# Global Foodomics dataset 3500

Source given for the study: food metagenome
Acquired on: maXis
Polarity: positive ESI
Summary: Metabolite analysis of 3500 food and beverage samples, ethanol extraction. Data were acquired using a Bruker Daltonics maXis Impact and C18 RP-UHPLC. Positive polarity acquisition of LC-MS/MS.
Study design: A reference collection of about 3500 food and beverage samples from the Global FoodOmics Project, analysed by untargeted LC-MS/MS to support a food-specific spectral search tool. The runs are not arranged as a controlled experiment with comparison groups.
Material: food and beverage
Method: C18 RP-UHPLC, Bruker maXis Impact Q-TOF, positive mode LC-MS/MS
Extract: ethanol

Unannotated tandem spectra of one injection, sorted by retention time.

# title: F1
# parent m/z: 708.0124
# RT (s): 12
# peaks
peak 365.1022 100
peak 245.0502 49
peak 705.1847 37
peak 381.0792 23
peak 543.1348 23
peak 425.1132 22
peak 366.1004 15
peak 706.1895 13
peak 112.8953 12
peak 275.0625 10
peak 305.0719 9
peak 246.0516 9
peak 426.1166 9
peak 203.0520 7
//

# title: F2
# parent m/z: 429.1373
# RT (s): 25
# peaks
peak 429.1367 100
peak 411.1300 16
peak 99.0814 6
peak 127.0390 5
peak 245.0651 5
peak 121.0260 5
peak 209.0770 4
peak 267.1149 4
peak 427.1111 4
peak 255.0539 4
peak 267.0811 3
//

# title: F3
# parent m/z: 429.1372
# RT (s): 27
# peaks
peak 429.1379 100
peak 411.1263 14
peak 99.0802 7
peak 177.0535 6
peak 132.1018 6
peak 181.0882 5
peak 273.0585 4
peak 279.0455 4
//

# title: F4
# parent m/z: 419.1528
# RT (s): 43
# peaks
peak 419.1507 100
peak 127.0392 51
peak 137.0586 2
//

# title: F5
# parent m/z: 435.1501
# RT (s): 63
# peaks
peak 121.0283 100
peak 139.0381 32
peak 433.1683 30
peak 265.0703 22
peak 122.0321 13
peak 283.0807 11
peak 140.0673 4
peak 85.0284 4
peak 133.0478 4
peak 97.0281 4
peak 109.0293 3
peak 95.0504 3
peak 127.0401 3
peak 115.0382 3
//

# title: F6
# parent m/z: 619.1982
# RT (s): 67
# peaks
peak 540.0062 100
peak 477.9891 39
peak 558.0175 35
peak 393.9713 21
peak 475.9940 20
peak 455.9879 18
peak 415.9719 14
peak 413.9774 14
peak 331.9547 12
peak 541.0103 9
peak 351.9596 8
peak 457.9827 7
peak 289.9438 6
peak 353.9556 5
//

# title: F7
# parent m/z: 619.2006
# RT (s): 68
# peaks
peak 540.0061 100
peak 477.9896 37
peak 558.0165 29
peak 393.9701 22
peak 475.9956 21
peak 455.9880 19
peak 415.9741 13
peak 413.9774 12
peak 331.9532 12
peak 541.0077 9
peak 351.9603 7
peak 289.9428 6
peak 457.9844 5
peak 321.0944 5
//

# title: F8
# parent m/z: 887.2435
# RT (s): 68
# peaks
peak 457.1319 100
peak 455.1152 97
peak 458.1316 19
peak 317.0834 19
peak 456.1187 18
peak 283.0809 18
peak 459.1340 4
peak 284.0876 4
peak 133.0544 4
peak 267.1210 4
peak 318.0896 3
peak 121.0277 3
peak 247.0554 2
peak 471.1458 2
//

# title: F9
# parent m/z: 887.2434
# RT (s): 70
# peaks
peak 457.1315 100
peak 455.1144 58
peak 283.0802 16
peak 458.1354 15
peak 267.1215 12
peak 456.1205 11
peak 317.0852 11
peak 121.0274 6
peak 284.0873 5
peak 489.0767 4
peak 422.1721 4
peak 490.0704 4
peak 473.1040 3
peak 435.1493 3
//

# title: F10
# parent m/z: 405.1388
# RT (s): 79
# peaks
peak 121.0279 100
peak 265.0718 23
peak 139.0392 22
peak 122.0317 14
peak 283.0815 10
peak 109.0257 5
peak 158.9793 4
peak 81.0311 4
//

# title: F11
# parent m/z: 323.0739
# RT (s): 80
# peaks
peak 163.0392 100
peak 164.0404 21
peak 135.0442 13
peak 145.0279 12
peak 173.0720 4
peak 89.0376 4
peak 185.0436 4
peak 267.1141 4
peak 203.0556 4
peak 265.1047 4
peak 213.1032 4
//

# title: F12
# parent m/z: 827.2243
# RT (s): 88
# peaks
peak 485.1259 100
peak 486.1288 26
peak 317.0842 25
peak 365.0816 7
peak 209.0771 4
peak 318.0889 3
peak 487.1282 3
peak 644.0203 3
//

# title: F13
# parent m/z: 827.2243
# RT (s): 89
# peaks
peak 485.1271 100
peak 317.0840 34
peak 486.1309 33
peak 365.0855 10
peak 209.0784 6
peak 487.1312 5
peak 644.0098 4
peak 483.1436 4
peak 318.0877 3
peak 203.0524 3
peak 487.2154 3
peak 367.0648 2
peak 366.0883 2
peak 163.0408 2
//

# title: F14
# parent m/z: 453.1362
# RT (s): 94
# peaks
peak 453.1361 100
peak 395.0957 11
peak 267.1236 10
peak 437.0989 5
peak 318.0887 5
peak 293.1337 4
peak 323.0734 4
//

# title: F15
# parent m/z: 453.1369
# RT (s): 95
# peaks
peak 453.1369 100
peak 317.0818 9
peak 267.1193 4
peak 323.0725 3
peak 137.0579 2
peak 437.1079 2
peak 121.0294 2
peak 138.0617 2
peak 189.0029 2
peak 395.0925 1
peak 265.0653 1
peak 201.0117 1
//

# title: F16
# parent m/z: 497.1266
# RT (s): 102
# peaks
peak 317.0848 100
peak 497.1295 51
peak 318.0901 15
peak 203.0362 5
peak 185.0425 5
peak 319.0880 5
peak 151.0381 4
peak 137.0584 4
peak 267.1165 4
peak 239.1346 3
peak 165.0471 3
//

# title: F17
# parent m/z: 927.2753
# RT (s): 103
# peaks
peak 497.1266 100
peak 498.1315 27
peak 317.0861 12
peak 453.1358 6
peak 499.1363 5
peak 163.0403 3
peak 181.0496 2
peak 455.1118 2
peak 500.1365 1
peak 454.1396 1
peak 137.0611 1
peak 115.0372 1
peak 133.0489 1
//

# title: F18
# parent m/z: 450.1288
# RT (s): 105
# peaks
peak 137.0594 100
peak 121.0285 18
peak 138.0624 10
peak 317.0833 8
peak 265.0713 3
peak 158.9953 3
peak 139.0396 3
peak 97.0275 3
peak 176.0329 2
peak 201.0066 2
peak 283.0793 2
peak 243.0198 1
peak 219.0166 1
peak 127.0371 1
//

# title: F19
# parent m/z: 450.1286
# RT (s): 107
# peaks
peak 137.0598 100
peak 121.0282 16
peak 138.0632 8
peak 317.0826 7
peak 139.0394 5
peak 158.9964 3
peak 201.0061 3
peak 265.0697 3
peak 333.0544 2
peak 243.0174 2
peak 167.0285 1
peak 97.0292 1
peak 85.0292 1
peak 87.0431 1
//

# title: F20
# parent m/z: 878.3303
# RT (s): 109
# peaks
peak 453.1371 100
peak 137.0595 37
peak 299.1136 19
peak 450.1278 10
peak 454.1392 7
peak 138.0631 3
peak 300.1164 3
peak 317.0881 1
peak 451.1310 1
peak 316.0822 1
peak 469.1035 1
peak 133.0491 1
peak 259.0695 1
//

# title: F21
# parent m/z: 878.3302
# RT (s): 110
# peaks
peak 453.1371 100
peak 137.0597 41
peak 299.1111 17
peak 450.1291 8
peak 454.1399 5
peak 138.0621 3
peak 300.1187 3
peak 451.1252 2
peak 487.1131 1
peak 317.0894 1
peak 133.0467 1
//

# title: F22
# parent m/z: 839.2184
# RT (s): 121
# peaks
peak 497.1279 100
peak 499.1432 32
peak 317.0845 23
peak 498.1294 19
peak 500.1443 8
peak 453.1352 4
peak 223.0970 4
peak 163.0379 3
peak 365.0524 2
peak 495.1153 2
peak 333.0528 2
peak 501.1390 2
peak 371.0712 2
//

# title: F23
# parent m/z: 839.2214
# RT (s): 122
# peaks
peak 497.1256 100
peak 499.1420 61
peak 498.1296 32
peak 317.0854 24
peak 500.1479 13
peak 515.1115 6
peak 318.0896 5
peak 407.1253 5
peak 325.0900 5
peak 365.0536 4
peak 453.1374 4
peak 366.0623 3
peak 353.0731 3
//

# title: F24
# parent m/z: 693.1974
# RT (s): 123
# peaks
peak 349.0870 100
peak 351.1035 71
peak 365.0840 25
peak 350.0943 17
peak 365.0564 12
peak 453.1392 10
peak 163.0385 8
peak 352.1099 7
peak 622.0259 7
peak 366.0806 6
peak 349.0393 6
peak 515.1078 5
peak 353.1042 5
//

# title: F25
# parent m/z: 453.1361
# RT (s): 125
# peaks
peak 453.1357 100
peak 293.0889 18
peak 407.1180 14
peak 275.0821 11
peak 87.0443 9
peak 137.0622 7
peak 267.1228 7
peak 175.0782 7
peak 121.0668 7
peak 215.0671 7
//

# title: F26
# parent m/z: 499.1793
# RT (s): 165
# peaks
peak 499.1778 100
peak 497.1276 49
peak 181.0515 12
peak 182.0529 11
peak 481.1711 8
peak 163.0395 6
peak 479.1238 5
peak 107.0882 5
peak 441.1414 5
peak 317.0920 4
peak 121.0304 4
peak 140.0699 4
peak 258.0707 4
peak 251.1243 4
//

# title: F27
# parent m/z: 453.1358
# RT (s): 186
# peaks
peak 453.1356 100
peak 450.1328 12
peak 163.0385 9
peak 147.0451 9
peak 451.1380 6
peak 177.0515 5
peak 267.1194 5
peak 288.0547 4
peak 125.0606 4
peak 161.1343 4
peak 255.0143 4
peak 293.0929 4
peak 115.0387 4
peak 257.0663 4
//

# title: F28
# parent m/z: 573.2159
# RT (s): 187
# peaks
peak 573.2151 100
peak 419.1222 7
peak 163.0374 6
peak 411.1984 6
peak 490.0025 6
peak 571.1623 5
peak 513.1661 5
peak 571.2214 4
peak 325.1602 4
peak 177.0548 4
peak 137.0958 4
peak 326.1914 4
//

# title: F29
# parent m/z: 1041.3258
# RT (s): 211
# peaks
peak 163.0391 100
peak 181.0482 26
peak 325.0919 24
peak 508.1808 18
peak 249.0747 15
peak 177.0547 12
peak 164.0411 10
peak 339.1202 6
peak 307.0807 5
peak 579.1704 5
peak 561.1544 4
peak 497.1682 4
peak 341.0994 3
peak 182.0536 3
//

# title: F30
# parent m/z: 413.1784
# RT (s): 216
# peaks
peak 163.0387 100
peak 413.1769 36
peak 411.2032 18
peak 135.0439 9
peak 177.0552 9
peak 161.0955 6
peak 201.0391 6
peak 164.0407 6
peak 251.1231 6
peak 145.0257 6
peak 147.0437 6
peak 145.0494 5
peak 123.0436 5
peak 85.0291 4
//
